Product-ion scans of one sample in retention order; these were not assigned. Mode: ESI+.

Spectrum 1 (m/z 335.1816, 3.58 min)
107.0827/14 119.0870/12 139.1163/12 141.0597/12 153.0594/14 190.0496/14 223.0775/12 239.0391/12 247.1689/13 263.1642/12 279.0887/16 279.1552/20 305.1133/14 310.1328/12 317.1997/14 319.1840/25 326.1086/14 335.1812/100

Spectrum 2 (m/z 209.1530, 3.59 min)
93.0728/58 105.0311/56 123.0836/58 131.0855/58 133.1007/60 137.0956/55 143.0712/68 150.1044/62 153.0889/100 161.0954/58 163.0489/68 165.0899/56 165.1292/70 166.9628/79 173.1329/68 187.1089/79 188.0520/61 192.1405/60

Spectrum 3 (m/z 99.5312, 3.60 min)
79.0152/100 88.0000/73 88.0282/80 91.0258/50 97.0073/73

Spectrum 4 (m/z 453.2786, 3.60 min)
127.0430/13 131.0695/14 188.1066/12 233.7911/12 237.1081/20 240.0802/12 246.1186/12 254.1461/12 279.1268/12 283.1462/14 293.1809/14 435.2682/14 436.2730/17 448.9790/13 451.1937/14 451.2360/47 451.2674/81 453.2817/100

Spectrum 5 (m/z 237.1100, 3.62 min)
110.9748/11 154.1545/10 157.0990/10 160.1193/10 173.1107/10 177.0578/10 177.0976/11 179.0413/11 195.0995/39 196.1000/10 207.1227/11 213.0796/10 213.0999/17 214.0685/11 219.1444/12 221.1158/11 225.0615/10 237.1102/100

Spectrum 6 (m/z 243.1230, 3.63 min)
95.0473/51 97.0631/51 109.0294/45 109.0980/57 120.0859/48 133.1027/51 139.1139/65 144.1133/56 151.1213/62 167.1119/49 174.0885/48 187.0571/50 189.0877/78 201.9737/49 209.1552/59 225.1144/100 233.1030/58 235.1167/52

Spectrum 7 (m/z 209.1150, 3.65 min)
91.0544/19 107.0868/17 109.1043/16 123.0799/18 125.9858/17 131.1038/18 133.0987/31 135.0783/16 149.0917/19 153.0988/20 173.1271/17 178.0710/18 188.0684/16 191.1416/25 192.1515/20 193.0658/20 197.0572/17 209.1128/100

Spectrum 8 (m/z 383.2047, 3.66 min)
111.0839/24 123.0427/29 142.0565/23 173.0948/28 202.1068/25 203.0998/25 230.1266/24 247.0906/23 266.1493/28 277.1306/28 278.1718/24 290.2100/40 323.1825/29 331.2247/25 340.6686/27 370.1449/24 381.1886/66 381.2229/100

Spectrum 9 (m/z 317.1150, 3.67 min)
95.0473/11 107.0497/19 124.0770/12 170.9986/13 185.0359/31 186.0306/13 194.1430/11 215.0976/11 226.1137/11 239.1160/11 242.0919/11 249.0285/16 281.1820/13 291.0381/13 293.1031/14 298.2070/13 308.1158/13 317.1156/100

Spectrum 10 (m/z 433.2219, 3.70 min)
107.0490/63 157.0647/36 173.0611/50 181.0443/28 187.1122/100 203.0649/30 213.1355/33 225.1019/26 227.1202/29 286.1782/25 307.1676/84 308.1718/51 349.1842/56 361.1693/52 379.1924/39 415.2171/34 431.2248/86 433.2279/58

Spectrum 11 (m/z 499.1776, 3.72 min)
101.0619/28 133.0791/17 151.0346/23 183.1336/17 205.0939/16 217.0751/16 243.0650/17 333.1577/18 353.1234/37 372.0921/16 405.1705/16 437.2403/19 450.6585/22 474.7802/16 488.9828/20 490.2467/16 497.2451/26 499.1809/100

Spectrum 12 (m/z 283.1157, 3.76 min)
107.0492/26 141.0524/11 173.0449/10 214.1499/11 218.0821/12 218.1291/11 226.1046/10 227.0992/11 247.1185/14 248.1740/14 252.1054/12 254.1223/11 261.1389/11 264.1204/10 266.1403/12 267.1500/10 281.1638/13 283.1140/100

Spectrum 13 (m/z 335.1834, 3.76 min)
123.0791/9 146.0622/11 147.1128/9 161.0927/9 176.0529/9 199.7876/10 227.0632/9 244.0496/9 261.0920/9 271.0972/10 271.1442/10 276.0844/10 307.1504/9 309.1379/11 315.1399/9 317.1108/9 318.1430/10 335.1830/100

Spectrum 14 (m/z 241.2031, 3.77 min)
97.0622/25 123.1187/34 125.0943/15 154.9982/15 163.0690/17 165.0855/14 165.1623/16 171.0967/16 189.1140/33 199.0344/18 199.9676/16 201.0695/15 207.1054/15 221.0724/16 222.1093/14 223.1724/15 229.0920/20 241.2029/100

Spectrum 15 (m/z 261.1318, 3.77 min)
125.0957/32 134.0713/32 146.9825/40 148.0436/36 161.0650/42 171.1026/76 181.1220/34 189.1106/44 194.0984/37 198.0753/32 218.0439/32 219.0560/34 230.1234/42 233.1250/33 241.1173/41 242.1061/59 242.1761/32 243.1242/100

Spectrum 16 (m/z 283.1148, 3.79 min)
99.0824/26 107.0470/100 107.0909/28 134.1105/30 161.1332/25 185.0997/28 191.0990/27 193.0491/27 215.0654/36 243.0899/25 247.1718/25 255.1227/28 261.0857/27 263.0930/25 265.1579/29 265.1954/26 274.0907/26 281.1785/31

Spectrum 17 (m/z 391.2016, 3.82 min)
179.0283/16 185.0835/21 217.0800/23 227.1258/31 232.1144/17 240.1512/16 245.1463/23 284.1250/18 304.1060/18 304.1396/17 305.1758/18 349.6941/16 364.1503/16 373.1825/27 375.2174/36 389.1386/18 389.2007/23 391.2067/100

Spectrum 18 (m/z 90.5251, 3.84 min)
74.9503/19 79.0188/48 79.5166/24 81.5222/28 85.5161/21 88.0218/100 88.5198/18 90.5263/26

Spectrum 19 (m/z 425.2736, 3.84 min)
117.0557/100 118.0592/19 123.0427/20 153.0914/26 174.0755/18 180.1015/19 183.1129/21 191.1432/18 233.1384/23 333.0782/19 351.9793/20 395.0755/21 397.9129/18 412.6727/21 419.0934/18 423.2380/20 423.2528/37 423.2970/19

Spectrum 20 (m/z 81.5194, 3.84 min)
75.8247/60 79.0178/100 79.5699/19 79.6657/30

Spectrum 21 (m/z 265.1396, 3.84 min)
96.0570/37 107.0910/42 133.0479/45 135.0364/35 144.9628/41 155.1048/40 156.1153/38 163.1099/51 169.0860/42 172.0725/44 185.0863/41 185.1269/39 191.0992/40 215.1006/45 244.1006/40 246.0999/38 249.1817/56 265.1409/100

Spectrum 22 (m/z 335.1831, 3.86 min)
119.0827/6 139.0717/7 154.0927/7 167.1017/6 172.0125/5 173.1026/6 183.1096/6 235.1198/7 241.9650/6 255.1196/6 277.1338/7 283.0358/6 285.1423/7 290.0869/11 323.0830/6 333.1692/8 333.2142/9 335.1833/100

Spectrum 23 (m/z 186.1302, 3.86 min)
93.0382/23 102.9710/19 116.9713/22 123.1145/19 125.0588/23 126.9869/22 127.0958/24 139.1093/22 143.9608/27 145.1055/32 163.1135/100 163.9624/19 164.1151/19 167.0271/21 177.0870/28 179.9744/26 181.1235/35 186.1300/100

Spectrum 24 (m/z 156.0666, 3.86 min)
84.0865/61 85.0345/100 91.0550/73 99.0750/58 104.1152/32 109.0980/38 112.1183/7 115.9629/88 119.0848/60 128.0274/71 131.9986/46 133.0479/81 137.0955/46 139.0858/96 139.1163/92 145.0611/12 153.0643/73 154.0779/74

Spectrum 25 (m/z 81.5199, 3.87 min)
79.0194/100

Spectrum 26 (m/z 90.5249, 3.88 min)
79.0179/54 79.0824/5 82.0152/18 88.0232/100

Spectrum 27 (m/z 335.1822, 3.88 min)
121.0990/11 141.0974/13 149.0721/10 155.1059/11 163.1123/10 167.0900/11 177.1213/10 185.0401/10 189.1143/18 225.1241/11 233.1007/10 235.1501/11 263.1413/11 315.1941/10 330.1055/11 333.1334/17 333.1729/22 335.1845/100

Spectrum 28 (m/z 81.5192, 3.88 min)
78.0662/23 79.0170/100

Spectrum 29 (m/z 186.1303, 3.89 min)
83.0820/26 99.0645/36 118.9632/24 125.9841/24 127.0003/31 127.0932/31 141.1304/31 143.9571/25 145.1036/25 145.9593/27 146.1060/27 163.1158/100 164.1192/29 167.1056/27 169.1298/49 180.0255/31 181.1256/85 186.1319/83

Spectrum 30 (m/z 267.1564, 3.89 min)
81.0770/29 109.1063/24 143.0711/28 166.0638/32 173.0632/24 177.0948/27 181.0551/24 185.1024/33 187.0489/42 187.1169/23 207.0768/24 222.1064/26 231.1407/24 243.0962/24 244.0963/23 249.1563/50 258.0811/29 267.1556/100

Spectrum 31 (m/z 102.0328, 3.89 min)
79.0177/68 84.9629/23 88.0229/100 91.0290/17 97.0286/59 100.0304/21

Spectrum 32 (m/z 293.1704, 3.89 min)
85.0344/41 117.0692/46 127.1118/44 145.0477/75 158.9980/48 199.1664/40 230.0630/54 239.1558/51 242.1134/55 245.1172/51 257.1899/41 259.1725/49 264.1010/40 269.0824/47 275.1262/45 275.1625/41 285.0615/43 293.1697/100

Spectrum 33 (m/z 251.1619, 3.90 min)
85.0675/8 99.0467/7 111.0733/7 127.1118/7 144.0583/9 157.8532/9 191.1017/7 203.1207/9 209.1180/8 214.1062/8 224.8047/7 228.0900/7 231.0965/8 231.1177/7 233.1432/11 235.8495/9 247.1686/8 251.1609/100

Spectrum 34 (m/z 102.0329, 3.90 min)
79.0169/100 80.0196/18 80.9928/7 84.9462/19 84.9605/17 87.8712/16 88.0226/94 89.0242/27 90.9043/4 91.0265/34 92.0025/11 92.1113/7 97.0262/19 99.9957/9

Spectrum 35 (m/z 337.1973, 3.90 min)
91.0581/10 143.1068/8 189.0904/9 195.1174/9 197.0738/11 220.1383/15 228.0960/10 234.0466/10 261.1692/12 277.1327/12 290.1744/14 297.0814/16 314.1302/9 319.1885/10 328.1384/9 335.1854/28 335.2199/19 337.1980/100

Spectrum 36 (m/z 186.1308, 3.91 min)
84.9739/23 99.0606/27 118.9675/20 123.1144/20 127.0893/39 145.1057/62 145.9545/27 146.1055/21 151.1080/25 161.9730/42 163.1143/100 164.1127/55 167.0063/22 167.1015/20 169.1246/25 173.0842/28 181.1434/20 186.1322/51

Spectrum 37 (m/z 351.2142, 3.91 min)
106.0738/16 117.0541/15 149.0964/15 195.1118/16 201.0790/15 235.0799/18 253.1809/14 264.1948/14 280.2067/14 283.0288/15 297.1526/15 303.2040/14 307.2372/14 332.1741/15 333.1796/15 349.1716/26 349.1962/73 351.2145/100

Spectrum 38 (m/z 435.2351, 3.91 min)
116.0614/20 178.1080/21 201.0978/26 242.0948/24 276.1538/23 278.1019/20 284.0912/21 285.1682/24 304.1548/21 337.1656/24 348.2290/20 363.1253/24 365.1837/21 387.1424/20 411.1979/20 417.2426/22 433.2244/86 435.2331/100

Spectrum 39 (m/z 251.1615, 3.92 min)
91.0544/5 127.1140/9 140.0428/5 143.0379/4 147.1130/5 160.1194/4 165.0934/4 170.0630/5 171.1158/4 175.1131/5 189.0167/5 192.0936/5 218.1293/6 221.0815/5 233.1509/5 238.0617/4 243.1553/4 251.1631/100

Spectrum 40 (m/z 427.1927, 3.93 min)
117.0995/10 119.0871/8 146.0936/9 150.8123/10 179.0701/9 209.1154/8 249.0561/9 251.0765/8 265.1124/9 267.1183/14 271.1467/9 295.1425/9 296.1383/8 368.0994/9 394.1505/9 408.2133/9 425.2164/51 427.1931/100

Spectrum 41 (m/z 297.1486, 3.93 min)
81.0718/18 102.0602/17 124.0837/17 137.0606/34 176.0610/18 190.0771/19 195.0648/17 199.0760/28 209.1061/18 211.0786/28 217.1194/19 232.9308/17 234.1078/18 237.0889/27 268.0553/20 279.1291/22 295.1287/20 297.1506/100

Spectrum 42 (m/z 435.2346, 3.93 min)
85.0676/20 91.0544/19 167.0731/27 168.1479/19 169.0834/21 180.0257/20 214.0831/20 250.1440/20 259.0895/23 277.1869/23 279.1653/28 363.2129/23 390.1620/19 415.1588/24 419.2716/20 433.2152/29 433.2491/45 435.2355/100

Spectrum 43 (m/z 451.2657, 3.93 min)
121.1023/12 155.0058/12 169.0911/13 225.1125/18 247.1407/14 249.1440/14 251.1617/30 273.1494/14 294.1655/12 301.1425/13 393.2201/15 424.3164/14 431.2214/16 431.2579/14 449.1948/16 449.2497/69 449.6795/12 451.2658/100

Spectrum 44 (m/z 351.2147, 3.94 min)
119.0871/22 123.0373/22 137.0653/24 176.1614/25 177.1295/21 208.0863/20 240.0217/21 251.1293/40 253.1273/22 291.1524/22 303.1177/21 304.1909/21 306.1014/22 310.1784/20 327.1281/22 329.2032/30 349.2071/48 351.2115/100

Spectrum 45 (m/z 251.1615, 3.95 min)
113.0602/8 113.1004/9 133.0983/10 145.1018/9 151.0714/8 157.1015/9 166.0767/8 176.1164/10 183.0719/10 191.1486/8 204.0324/8 222.0827/9 231.9052/9 233.1548/12 234.1625/8 238.1076/16 240.0740/9 251.1618/100

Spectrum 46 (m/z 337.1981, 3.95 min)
99.0408/4 101.0614/4 123.0814/9 164.0746/5 167.0699/7 192.0522/5 209.0750/5 293.1320/5 296.1279/5 299.1518/4 307.0875/5 319.1343/5 319.1868/6 320.9501/5 321.1727/5 324.1312/5 335.1806/12 337.1984/100

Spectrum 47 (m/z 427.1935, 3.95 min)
89.0561/7 99.0428/7 117.0897/12 167.1089/8 175.1338/9 196.0833/8 213.0418/11 223.0982/7 223.1309/7 245.1423/8 252.1592/10 310.1292/7 393.2555/7 408.2292/7 409.1962/10 425.1750/8 425.2164/25 427.1955/100

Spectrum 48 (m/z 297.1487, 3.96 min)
99.0784/67 121.8436/65 123.0779/74 147.1129/75 151.1106/58 175.1484/67 200.0860/62 212.0756/100 219.0767/63 219.1739/60 232.9307/59 243.1800/61 251.1584/71 260.1765/59 262.1352/61 276.1110/62 279.1498/60 289.1521/60

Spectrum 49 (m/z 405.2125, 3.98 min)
97.0642/25 117.0327/17 157.0890/25 199.0957/20 213.1113/55 217.1455/27 227.1280/30 231.1199/41 243.1195/19 245.1401/39 249.1093/17 263.0833/19 308.1311/17 368.1641/17 385.2209/27 387.2016/100 388.2018/37 403.2000/27

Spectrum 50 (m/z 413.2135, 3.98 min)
95.0861/10 123.0429/11 135.1150/10 137.0652/11 141.0620/10 208.1264/10 239.1393/13 273.0999/10 279.1917/11 285.1725/10 305.1445/11 330.6526/11 339.2227/11 366.1277/11 382.1563/10 411.1053/11 411.2295/37 413.2146/100

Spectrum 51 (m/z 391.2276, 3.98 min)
129.0925/22 158.0884/19 175.0917/27 184.1073/22 203.1280/19 213.1083/27 217.1452/29 223.1696/20 227.1252/20 231.1233/40 235.1411/22 262.1214/32 279.2227/23 355.2116/27 356.2184/20 373.2220/100 374.2315/48 389.2108/27

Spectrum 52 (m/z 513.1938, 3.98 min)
111.0419/22 183.0638/23 207.1199/24 237.0799/25 261.1082/29 269.7947/23 381.1556/25 404.2060/22 453.2466/34 461.1463/23 483.6902/23 484.2725/26 501.1783/23 504.4316/27 510.2780/25 510.6009/26 511.1907/59 513.1962/100

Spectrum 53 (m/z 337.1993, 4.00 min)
105.0678/5 128.0702/6 133.0892/6 142.0565/6 187.0599/6 192.1156/7 199.0570/5 247.1116/5 255.0890/8 279.1552/6 291.1037/8 299.7969/7 309.1241/7 317.1926/6 318.2071/5 319.1836/7 335.1786/7 337.1986/100

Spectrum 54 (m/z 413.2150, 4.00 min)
99.0408/13 109.1041/11 127.0789/12 147.1153/19 155.1048/11 157.0916/20 162.0668/11 171.1001/14 182.0447/12 254.1098/13 307.1607/19 313.1295/11 389.2190/13 393.1394/15 394.2016/14 397.1768/18 411.2289/19 413.2126/100

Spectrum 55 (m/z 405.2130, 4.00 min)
135.0433/42 153.0519/45 165.0856/43 171.1053/43 187.1378/47 199.0957/53 207.0655/68 227.1270/57 231.1179/54 245.1359/66 259.1491/65 307.1503/42 326.1157/47 347.1790/40 357.0604/42 369.1902/56 387.2031/100 403.2285/47

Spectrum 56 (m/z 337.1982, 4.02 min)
85.0675/7 109.1022/7 133.9700/7 135.8517/18 137.0932/6 141.0951/7 145.1018/7 175.0826/7 219.1120/6 249.2067/7 260.0609/8 293.0638/7 293.2240/11 318.1360/6 319.1872/7 335.1805/7 335.2157/11 337.1986/100

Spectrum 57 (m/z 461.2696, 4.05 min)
99.0844/8 139.0764/8 181.0739/9 182.1279/9 213.1212/10 221.1495/9 227.1226/14 261.1153/14 275.1165/12 356.0607/8 371.2445/11 389.2471/45 391.2641/8 427.2507/12 445.2371/11 451.1830/11 459.2434/9 461.2713/100

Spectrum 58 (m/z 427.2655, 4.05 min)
93.0727/30 117.0930/32 139.1165/30 174.1358/29 209.7604/32 227.1323/35 242.1290/30 277.1172/31 279.0953/31 279.1817/34 282.1224/29 347.1827/33 364.2072/40 383.1452/65 390.3073/33 407.2808/51 425.2283/43 427.2643/100

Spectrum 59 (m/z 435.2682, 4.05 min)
207.0949/12 231.1286/16 246.1373/11 250.1659/10 251.1300/16 256.1028/12 261.0954/10 276.1540/11 289.1826/12 304.1614/11 313.2034/10 328.1674/10 397.0637/11 404.2220/11 420.2143/12 429.2005/11 433.2189/22 435.2701/100

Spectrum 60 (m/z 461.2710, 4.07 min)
109.0959/9 193.0518/10 214.1033/9 261.1094/29 262.1115/18 271.1333/9 271.1632/8 294.2506/9 375.2508/9 389.2474/36 390.2478/11 394.7192/10 434.1622/9 443.1154/12 459.2304/12 459.2417/11 459.2549/19 461.2713/100

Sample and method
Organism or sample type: Homo sapiens
Acquired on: maXis
Sample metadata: material: hand skin swab; method: maXis Impact, ESI positive; extract: ethanol-water (1:1); time: 4 months after first collection (Time2)
Title: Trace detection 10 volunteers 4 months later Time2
